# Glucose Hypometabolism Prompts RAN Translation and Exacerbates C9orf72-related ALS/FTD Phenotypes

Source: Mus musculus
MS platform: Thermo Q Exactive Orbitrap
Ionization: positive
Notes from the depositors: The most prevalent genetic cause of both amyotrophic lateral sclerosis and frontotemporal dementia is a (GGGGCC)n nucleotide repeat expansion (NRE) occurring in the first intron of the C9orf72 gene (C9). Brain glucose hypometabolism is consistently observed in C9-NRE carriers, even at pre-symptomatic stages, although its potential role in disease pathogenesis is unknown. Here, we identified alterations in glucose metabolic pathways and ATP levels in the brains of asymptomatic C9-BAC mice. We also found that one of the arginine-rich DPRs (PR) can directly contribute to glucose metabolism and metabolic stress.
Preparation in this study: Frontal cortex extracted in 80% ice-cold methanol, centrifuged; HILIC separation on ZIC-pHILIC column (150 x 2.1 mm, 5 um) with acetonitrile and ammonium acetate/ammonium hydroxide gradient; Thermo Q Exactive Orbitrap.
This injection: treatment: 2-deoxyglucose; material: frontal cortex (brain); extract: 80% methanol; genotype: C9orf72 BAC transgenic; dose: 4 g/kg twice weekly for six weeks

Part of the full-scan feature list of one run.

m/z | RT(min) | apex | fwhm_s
84.042 | 11.38 | 1.4e5 | 7
394.148 | 11.38 | 1.3e5 | 6
75.031 | 11.38 | 6.0e4 | 8
652.226 | 11.40 | 1.8e5 | 11
86.096 | 11.40 | 1.7e5 | 383
480.112 | 11.40 | 1.5e5 | 12
139.086 | 11.40 | 9.0e4 | 25
508.109 | 11.40 | 5.2e4 | 11
107.070 | 11.42 | 2.8e5 | 428
323.101 | 11.42 | 1.7e5 | 27
103.062 | 11.42 | 9.9e4 | 8
148.079 | 11.44 | 5.2e5 | 4
268.060 | 11.44 | 1.2e5 | 6
133.060 | 11.44 | 9.4e4 | 5
125.071 | 11.45 | 4.1e5 | 385
279.154 | 11.45 | 3.0e5 | 25
527.157 | 11.45 | 2.7e5 | 9
347.228 | 11.45 | 2.1e5 | 12
241.227 | 11.45 | 1.3e5 | 368
524.186 | 11.45 | 8.2e4 | 4
511.095 | 11.47 | 3.1e5 | 11
522.201 | 11.47 | 2.4e5 | 17
192.024 | 11.47 | 2.3e5 | 15
226.037 | 11.47 | 1.5e5 | 18
383.038 | 11.47 | 1.0e5 | 12
345.083 | 11.47 | 8.3e4 | 16
351.138 | 11.47 | 6.3e4 | 5
274.068 | 11.47 | 6.2e4 | 5
219.995 | 11.47 | 6.1e4 | 12
326.095 | 11.49 | 3.5e5 | 11
451.165 | 11.49 | 3.4e5 | 9
204.086 | 11.49 | 3.3e5 | 11
218.124 | 11.49 | 1.9e5 | 13
185.091 | 11.49 | 1.3e5 | 13
306.129 | 11.49 | 1.3e5 | 11
233.914 | 11.49 | 1.1e5 | 5
291.154 | 11.49 | 1.0e5 | 7
342.069 | 11.49 | 8.1e4 | 9
247.047 | 11.49 | 8.1e4 | 27
172.169 | 11.49 | 8.0e4 | 13
127.086 | 11.49 | 7.5e4 | 8
133.073 | 11.49 | 7.1e4 | 6
329.155 | 11.49 | 6.8e4 | 8
465.163 | 11.51 | 1.8e5 | 11
206.048 | 11.51 | 1.4e5 | 11
309.128 | 11.51 | 9.2e4 | 12
134.081 | 11.51 | 7.5e4 | 11
145.097 | 11.51 | 7.1e4 | 5
153.065 | 11.51 | 6.2e4 | 7
360.150 | 11.51 | 5.9e4 | 13
198.168 | 11.51 | 5.8e4 | 365
176.091 | 11.51 | 5.6e4 | 50
204.134 | 11.53 | 1.5e5 | 11
297.107 | 11.53 | 8.1e4 | 6
459.185 | 11.53 | 7.8e4 | 7
347.166 | 11.53 | 7.2e4 | 6
135.055 | 11.53 | 6.2e4 | 12
387.069 | 11.53 | 6.1e4 | 5
319.044 | 11.53 | 5.8e4 | 7
306.074 | 11.55 | 3.2e5 | 28
318.201 | 11.55 | 2.8e5 | 12
460.192 | 11.55 | 1.6e5 | 12
178.008 | 11.55 | 1.4e5 | 6
431.071 | 11.55 | 1.3e5 | 9
214.098 | 11.55 | 1.2e5 | 30
80.049 | 11.55 | 1.0e5 | 81
167.081 | 11.55 | 1.0e5 | 12
281.073 | 11.55 | 9.0e4 | 9
173.092 | 11.55 | 8.3e4 | 40
559.093 | 11.55 | 7.4e4 | 9
474.136 | 11.55 | 7.1e4 | 7
98.060 | 11.55 | 6.8e4 | 11
290.155 | 11.55 | 6.3e4 | 11
331.001 | 11.55 | 4.7e4 | 7
169.097 | 11.55 | 4.5e4 | 7
452.154 | 11.57 | 2.1e5 | 13
281.097 | 11.57 | 1.3e5 | 8
177.032 | 11.57 | 1.1e5 | 25
769.122 | 11.57 | 1.1e5 | 12
149.080 | 11.57 | 7.9e4 | 19
263.053 | 11.57 | 7.6e4 | 9
349.116 | 11.57 | 7.5e4 | 11
120.080 | 11.57 | 6.0e4 | 9
406.144 | 11.59 | 3.1e5 | 11
251.069 | 11.59 | 1.8e5 | 20
345.139 | 11.59 | 1.7e5 | 12
254.044 | 11.59 | 9.8e4 | 9
245.059 | 11.59 | 6.0e4 | 23
638.211 | 11.59 | 5.9e4 | 7
97.039 | 11.59 | 5.8e4 | 164
136.021 | 11.59 | 5.8e4 | 32
235.092 | 11.59 | 5.3e4 | 14
259.092 | 11.61 | 5.7e5 | 12
232.140 | 11.61 | 4.4e5 | 18
273.118 | 11.61 | 2.6e5 | 12
128.107 | 11.61 | 1.1e5 | 363
201.086 | 11.61 | 9.4e4 | 9
308.066 | 11.61 | 8.7e4 | 18
114.127 | 11.61 | 7.6e4 | 82
94.052 | 11.61 | 6.5e4 | 8
311.097 | 11.61 | 5.5e4 | 15
75.100 | 11.61 | 5.3e4 | 8
392.129 | 11.63 | 4.0e5 | 8
768.120 | 11.63 | 3.5e5 | 17
233.159 | 11.63 | 2.7e5 | 14
111.055 | 11.63 | 2.5e5 | 391
308.071 | 11.63 | 1.8e5 | 15
184.064 | 11.63 | 1.6e5 | 13
115.050 | 11.63 | 1.6e5 | 12
267.081 | 11.63 | 1.3e5 | 9
84.080 | 11.63 | 1.1e5 | 17
454.147 | 11.63 | 1.1e5 | 11
163.053 | 11.63 | 1.0e5 | 14
306.940 | 11.63 | 6.9e4 | 9
89.071 | 11.63 | 6.7e4 | 19
125.107 | 11.63 | 6.2e4 | 360
323.001 | 11.63 | 5.8e4 | 9
233.113 | 11.63 | 5.3e4 | 17
246.036 | 11.63 | 4.9e4 | 7
298.100 | 11.65 | 3.8e5 | 12
289.150 | 11.65 | 3.6e5 | 12
277.115 | 11.65 | 2.8e5 | 11
444.236 | 11.65 | 1.3e5 | 13
323.030 | 11.65 | 9.7e4 | 8
244.057 | 11.65 | 9.5e4 | 6
502.155 | 11.65 | 9.3e4 | 7
268.955 | 11.65 | 7.9e4 | 6
440.132 | 11.65 | 7.3e4 | 6
134.033 | 11.65 | 6.3e4 | 11
154.026 | 11.65 | 5.6e4 | 11
758.218 | 11.65 | 5.4e4 | 31
284.958 | 11.65 | 5.0e4 | 6
281.029 | 11.65 | 4.7e4 | 8
234.146 | 11.67 | 4.7e5 | 12
134.039 | 11.67 | 4.2e5 | 13
275.134 | 11.67 | 3.1e5 | 14
112.999 | 11.67 | 1.8e5 | 8
314.074 | 11.67 | 9.7e4 | 13
391.100 | 11.67 | 9.4e4 | 9
215.094 | 11.67 | 7.9e4 | 15
366.113 | 11.67 | 7.5e4 | 5
142.086 | 11.67 | 7.2e4 | 367
173.128 | 11.67 | 6.9e4 | 20
207.158 | 11.67 | 6.1e4 | 19
434.198 | 11.67 | 5.7e4 | 7
213.123 | 11.67 | 5.7e4 | 224
285.118 | 11.69 | 4.4e5 | 14
288.118 | 11.69 | 2.0e5 | 14
198.097 | 11.69 | 1.7e5 | 14
297.034 | 11.69 | 1.5e5 | 8
184.081 | 11.69 | 1.5e5 | 15
249.093 | 11.69 | 9.8e4 | 7
356.031 | 11.69 | 6.4e4 | 9
213.086 | 11.69 | 4.5e4 | 17
133.076 | 11.69 | 3.4e4 | 7
303.129 | 11.71 | 3.5e5 | 13
408.089 | 11.71 | 2.8e5 | 7
203.052 | 11.71 | 2.5e5 | 13
322.106 | 11.71 | 1.6e5 | 13
242.063 | 11.71 | 1.2e5 | 11
422.104 | 11.71 | 1.2e5 | 7
190.976 | 11.71 | 1.0e5 | 8
271.075 | 11.71 | 9.3e4 | 9
127.050 | 11.71 | 8.1e4 | 356
333.139 | 11.71 | 7.9e4 | 7
264.046 | 11.71 | 5.3e4 | 24
206.077 | 11.71 | 5.2e4 | 26
243.026 | 11.71 | 4.8e4 | 11
152.081 | 11.71 | 4.5e4 | 19
249.063 | 11.73 | 5.6e5 | 16
241.030 | 11.73 | 4.5e5 | 11
280.102 | 11.73 | 4.2e5 | 37
233.076 | 11.73 | 3.1e5 | 11
519.177 | 11.73 | 3.0e5 | 22
255.058 | 11.73 | 2.3e5 | 8
244.078 | 11.73 | 2.0e5 | 12
151.086 | 11.73 | 1.5e5 | 22
328.124 | 11.73 | 9.1e4 | 18
165.051 | 11.73 | 7.6e4 | 59
162.022 | 11.73 | 7.3e4 | 11
147.113 | 11.73 | 6.9e4 | 23
178.071 | 11.73 | 6.2e4 | 8
487.205 | 11.73 | 5.8e4 | 7
102.066 | 11.73 | 5.8e4 | 130
128.081 | 11.73 | 5.5e4 | 47
184.096 | 11.73 | 3.9e4 | 10
211.096 | 11.73 | 3.4e4 | 7
219.097 | 11.75 | 5.6e5 | 19
276.154 | 11.75 | 5.0e5 | 10
148.079 | 11.75 | 4.8e5 | 40
332.155 | 11.75 | 4.1e5 | 10
470.142 | 11.75 | 3.2e5 | 22
249.107 | 11.75 | 2.3e5 | 11
247.139 | 11.75 | 1.8e5 | 10
323.109 | 11.75 | 1.6e5 | 7
188.055 | 11.75 | 1.3e5 | 7
184.064 | 11.75 | 1.2e5 | 5
292.102 | 11.75 | 1.2e5 | 31
177.061 | 11.75 | 7.6e4 | 13
262.092 | 11.75 | 7.5e4 | 29
155.117 | 11.75 | 7.4e4 | 352
337.123 | 11.75 | 7.3e4 | 11
142.049 | 11.75 | 7.2e4 | 12
150.055 | 11.75 | 7.0e4 | 31
261.107 | 11.75 | 6.1e4 | 6
97.076 | 11.75 | 5.6e4 | 360
199.043 | 11.75 | 5.2e4 | 10
213.159 | 11.75 | 5.0e4 | 19
117.066 | 11.75 | 5.0e4 | 356
156.070 | 11.75 | 4.8e4 | 12
304.149 | 11.75 | 4.8e4 | 11
375.150 | 11.75 | 3.4e4 | 12
142.020 | 11.77 | 2.4e5 | 6
416.070 | 11.77 | 1.8e5 | 10
449.109 | 11.77 | 1.3e5 | 12
174.127 | 11.77 | 8.2e4 | 363
289.079 | 11.77 | 7.3e4 | 10
285.068 | 11.77 | 7.1e4 | 8
122.060 | 11.77 | 7.0e4 | 140
258.144 | 11.77 | 6.1e4 | 8
157.097 | 11.77 | 5.2e4 | 350
170.081 | 11.77 | 5.0e4 | 146
557.089 | 11.77 | 4.6e4 | 6
390.081 | 11.77 | 3.9e4 | 8
250.050 | 11.79 | 2.2e5 | 13
155.053 | 11.79 | 2.0e5 | 14
446.045 | 11.79 | 9.4e4 | 12
184.081 | 11.79 | 8.3e4 | 13
261.193 | 11.79 | 6.6e4 | 13
313.113 | 11.79 | 6.3e4 | 7
587.063 | 11.79 | 6.0e4 | 5
164.143 | 11.79 | 6.0e4 | 354
249.144 | 11.79 | 5.9e4 | 14
132.081 | 11.79 | 5.8e4 | 30
179.982 | 11.79 | 5.4e4 | 23
158.165 | 11.79 | 4.6e4 | 11
610.182 | 11.79 | 4.5e4 | 13
226.070 | 11.79 | 4.4e4 | 8
142.015 | 11.79 | 4.3e4 | 10
187.107 | 11.79 | 4.3e4 | 45
138.066 | 11.79 | 3.8e4 | 11
134.071 | 11.79 | 3.4e4 | 16
377.177 | 11.81 | 3.5e5 | 11
172.060 | 11.81 | 3.0e5 | 12
559.156 | 11.81 | 3.0e5 | 13
305.026 | 11.81 | 2.9e5 | 15
228.026 | 11.81 | 2.3e5 | 11
183.052 | 11.81 | 1.8e5 | 12
325.091 | 11.81 | 1.5e5 | 11
212.105 | 11.81 | 6.1e4 | 10
235.912 | 11.81 | 6.0e4 | 21
259.113 | 11.81 | 5.5e4 | 38
94.065 | 11.81 | 3.6e4 | 12
275.103 | 11.81 | 3.6e4 | 5
353.113 | 11.83 | 4.9e5 | 11
565.082 | 11.83 | 3.0e5 | 8
343.011 | 11.83 | 1.6e5 | 12
143.023 | 11.83 | 1.6e5 | 13
706.101 | 11.83 | 1.4e5 | 7
331.089 | 11.83 | 9.4e4 | 11
466.019 | 11.83 | 6.9e4 | 11
847.119 | 11.83 | 6.3e4 | 5
182.031 | 11.83 | 4.9e4 | 46
281.020 | 11.83 | 4.6e4 | 10
161.992 | 11.83 | 3.7e4 | 6
205.034 | 11.85 | 3.5e5 | 17
290.145 | 11.85 | 2.7e5 | 11
335.134 | 11.85 | 9.2e4 | 27
263.087 | 11.85 | 8.4e4 | 11
315.157 | 11.85 | 7.0e4 | 15
200.022 | 11.85 | 6.4e4 | 47
175.118 | 11.85 | 6.4e4 | 20
133.074 | 11.85 | 5.6e4 | 26
508.169 | 11.87 | 2.4e5 | 23
142.021 | 11.87 | 2.2e5 | 11
443.081 | 11.87 | 9.0e4 | 15
560.159 | 11.87 | 6.4e4 | 16
156.102 | 11.87 | 4.9e4 | 349
259.128 | 11.87 | 4.6e4 | 9
94.052 | 11.87 | 4.2e4 | 125
423.139 | 11.87 | 3.8e4 | 6
358.163 | 11.87 | 3.5e4 | 5
268.102 | 11.89 | 3.6e5 | 25
132.071 | 11.89 | 6.2e4 | 35
132.072 | 11.89 | 5.3e4 | 9
185.990 | 11.89 | 3.8e4 | 11
165.065 | 11.89 | 3.5e4 | 11
260.052 | 11.91 | 2.1e5 | 11
319.160 | 11.91 | 1.1e5 | 21
654.082 | 11.91 | 8.9e4 | 9
562.093 | 11.91 | 7.3e4 | 10
262.026 | 11.91 | 5.8e4 | 11
263.106 | 11.91 | 5.7e4 | 34
120.055 | 11.91 | 4.9e4 | 359
213.159 | 11.91 | 4.0e4 | 10
147.071 | 11.91 | 3.9e4 | 11
302.063 | 11.93 | 4.4e5 | 15
372.044 | 11.93 | 3.5e5 | 10
252.072 | 11.93 | 3.1e5 | 10
274.068 | 11.93 | 2.3e5 | 10
162.123 | 11.93 | 2.2e5 | 18
513.063 | 11.93 | 2.1e5 | 10
298.150 | 11.93 | 1.1e5 | 18
112.112 | 11.93 | 6.1e4 | 285
221.084 | 11.93 | 6.0e4 | 23
535.045 | 11.93 | 5.4e4 | 7
252.143 | 11.93 | 4.7e4 | 82
234.156 | 11.95 | 3.6e5 | 19
176.066 | 11.95 | 3.3e5 | 10
116.010 | 11.95 | 3.3e5 | 15
102.091 | 11.95 | 2.7e5 | 36
284.052 | 11.95 | 2.2e5 | 12
126.127 | 11.95 | 1.2e5 | 366
115.039 | 11.95 | 1.1e5 | 11
150.076 | 11.95 | 9.9e4 | 9
177.087 | 11.95 | 9.0e4 | 16
133.049 | 11.95 | 6.8e4 | 10
314.039 | 11.95 | 4.4e4 | 6
130.097 | 11.95 | 3.8e4 | 18
202.070 | 11.97 | 4.8e5 | 10
140.010 | 11.97 | 3.3e5 | 12
166.086 | 11.97 | 2.2e5 | 47
98.984 | 11.97 | 1.9e5 | 11
195.005 | 11.97 | 1.6e5 | 11
394.026 | 11.97 | 1.5e5 | 12
230.102 | 11.97 | 8.5e4 | 12
279.100 | 11.97 | 5.8e4 | 31
140.001 | 11.97 | 5.2e4 | 48
527.078 | 11.97 | 4.5e4 | 8
364.063 | 11.97 | 4.4e4 | 11
165.113 | 11.97 | 4.3e4 | 21
253.179 | 11.97 | 3.4e4 | 10
205.104 | 11.99 | 4.2e5 | 5
173.020 | 11.99 | 3.1e5 | 11
261.119 | 11.99 | 1.2e5 | 13
145.072 | 11.99 | 9.8e4 | 7
156.065 | 11.99 | 6.0e4 | 42
147.082 | 11.99 | 4.7e4 | 28
90.066 | 11.99 | 3.9e4 | 6
248.052 | 12.01 | 3.5e5 | 12
226.118 | 12.01 | 1.2e5 | 21
250.046 | 12.01 | 1.0e5 | 11
204.123 | 12.01 | 4.7e4 | 236
235.159 | 12.01 | 4.3e4 | 12
262.068 | 12.03 | 3.5e5 | 11
227.031 | 12.03 | 2.8e5 | 11
253.007 | 12.03 | 2.7e5 | 14
386.060 | 12.03 | 2.7e5 | 12
245.041 | 12.03 | 2.0e5 | 14
232.036 | 12.03 | 1.5e5 | 12
247.092 | 12.03 | 1.4e5 | 14
244.057 | 12.03 | 1.4e5 | 11
238.091 | 12.03 | 1.1e5 | 23
400.243 | 12.03 | 9.0e4 | 34
226.047 | 12.03 | 8.6e4 | 10
179.063 | 12.03 | 6.9e4 | 368
174.076 | 12.03 | 6.6e4 | 46
378.078 | 12.03 | 6.4e4 | 10
134.092 | 12.03 | 5.3e4 | 17
392.094 | 12.03 | 4.9e4 | 5
224.052 | 12.03 | 4.7e4 | 13
491.143 | 12.03 | 3.8e4 | 10
230.139 | 12.03 | 3.4e4 | 13
242.076 | 12.05 | 3.2e5 | 11
292.113 | 12.05 | 2.0e5 | 16
111.044 | 12.05 | 1.4e5 | 12
176.046 | 12.05 | 1.1e5 | 11
296.097 | 12.05 | 1.1e5 | 39
408.041 | 12.05 | 5.5e4 | 7
259.092 | 12.05 | 4.8e4 | 11
182.081 | 12.05 | 4.7e4 | 70
134.027 | 12.05 | 4.2e4 | 11
267.023 | 12.07 | 5.0e5 | 11
120.065 | 12.07 | 4.4e5 | 22
122.081 | 12.07 | 2.5e5 | 59
250.091 | 12.07 | 1.7e5 | 10
255.064 | 12.07 | 1.4e5 | 11
582.059 | 12.07 | 1.2e5 | 10
701.096 | 12.07 | 1.2e5 | 12
206.065 | 12.07 | 1.2e5 | 10
346.125 | 12.07 | 1.0e5 | 13
308.071 | 12.07 | 9.5e4 | 27
316.124 | 12.07 | 6.4e4 | 14
140.070 | 12.07 | 6.1e4 | 359
269.073 | 12.07 | 5.3e4 | 11
212.031 | 12.07 | 4.9e4 | 22
339.069 | 12.07 | 4.7e4 | 6
161.117 | 12.07 | 4.1e4 | 21
220.003 | 12.09 | 5.5e5 | 12
198.045 | 12.09 | 2.7e5 | 13
175.071 | 12.09 | 2.6e5 | 12
187.071 | 12.09 | 2.1e5 | 10
157.060 | 12.09 | 2.1e5 | 14
262.139 | 12.09 | 1.9e5 | 10
230.042 | 12.09 | 1.9e5 | 22
217.081 | 12.09 | 1.4e5 | 18
199.034 | 12.09 | 1.1e5 | 11
296.054 | 12.09 | 1.0e5 | 16
74.023 | 12.09 | 9.1e4 | 13
431.127 | 12.09 | 8.1e4 | 11
